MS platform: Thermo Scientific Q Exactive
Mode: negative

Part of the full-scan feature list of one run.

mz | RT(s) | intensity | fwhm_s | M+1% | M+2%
510.943 | 1075 | 3.3e5 | 4 | - | -
646.934 | 1075 | 2.8e5 | 4 | - | -
236.065 | 1075 | 2.7e5 | 2 | - | -
171.139 | 1075 | 2.1e5 | 3 | - | -
420.954 | 1075 | 1.8e5 | 2 | - | -
360.932 | 1075 | 7.4e5 | 5 | - | -
166.984 | 1075 | 7.2e5 | 3 | - | -
223.123 | 1075 | 5.2e5 | 2 | - | -
564.931 | 1075 | 3.0e5 | 2 | - | -
540.912 | 1075 | 2.8e5 | 2 | - | -
468.946 | 1075 | 2.5e5 | 4 | - | -
318.922 | 1075 | 1.8e5 | 3 | - | -
114.980 | 1075 | 4.2e5 | 5 | - | -
98.975 | 1075 | 3.0e5 | 7 | - | -
304.940 | 1075 | 3.0e5 | 3 | - | -
402.917 | 1075 | 2.6e5 | 3 | - | -
494.970 | 1075 | 2.3e5 | 3 | - | -
400.925 | 1075 | 2.1e5 | 5 | - | -
171.103 | 1075 | 2.0e5 | 2 | - | -
248.986 | 1075 | 1.9e5 | 4 | - | -
105.038 | 1076 | 2.9e5 | 5 | - | -
392.938 | 1076 | 2.2e5 | 5 | - | -
368.977 | 1076 | 1.3e6 | 5 | - | -
276.950 | 1076 | 1.1e6 | 6 | - | -
384.951 | 1076 | 8.9e5 | 5 | - | -
450.922 | 1076 | 2.9e5 | 3 | - | -
386.942 | 1076 | 2.8e5 | 3 | - | -
314.906 | 1076 | 2.2e5 | 3 | - | -
194.947 | 1076 | 9.7e5 | 6 | - | -
116.072 | 1076 | 6.7e5 | 5 | - | -
196.994 | 1076 | 3.0e5 | 3 | - | -
156.005 | 1076 | 2.9e5 | 3 | - | -
179.976 | 1076 | 2.8e5 | 4 | - | -
112.986 | 1076 | 2.3e5 | 2 | - | -
117.056 | 1076 | 2.1e5 | 3 | - | -
157.087 | 1076 | 1.9e5 | 3 | - | -
162.940 | 1076 | 4.5e5 | 2 | - | -
141.146 | 1076 | 3.7e5 | 3 | - | -
141.967 | 1076 | 3.2e5 | 2 | - | -
223.146 | 1076 | 2.4e5 | 3 | - | -
299.006 | 1076 | 2.1e5 | 5 | - | -
135.045 | 1076 | 2.0e5 | 4 | - | -
220.945 | 1077 | 8.2e5 | 3 | - | -
309.105 | 1077 | 6.9e5 | 5 | - | -
352.946 | 1077 | 5.8e5 | 5 | - | -
129.056 | 1077 | 4.5e5 | 8 | - | -
329.988 | 1077 | 3.9e5 | 8 | - | -
368.919 | 1077 | 3.6e5 | 4 | - | -
283.961 | 1077 | 2.3e5 | 4 | - | -
134.048 | 1077 | 2.2e5 | 3 | - | -
346.938 | 1077 | 2.1e5 | 3 | - | -
320.914 | 1077 | 2.0e5 | 2 | - | -
115.007 | 1077 | 1.8e5 | 4 | - | -
173.104 | 1077 | 9.8e5 | 3 | - | -
130.088 | 1077 | 8.5e5 | 9 | - | -
200.955 | 1077 | 7.6e5 | 4 | - | -
302.948 | 1077 | 7.5e5 | 4 | - | -
216.929 | 1077 | 4.0e5 | 2 | - | -
286.917 | 1077 | 3.8e5 | 2 | - | -
86.000 | 1077 | 3.6e5 | 3 | - | -
349.097 | 1077 | 2.1e5 | 2 | - | -
174.947 | 1077 | 2.0e5 | 4 | - | -
103.040 | 1077 | 2.4e5 | 4 | - | -
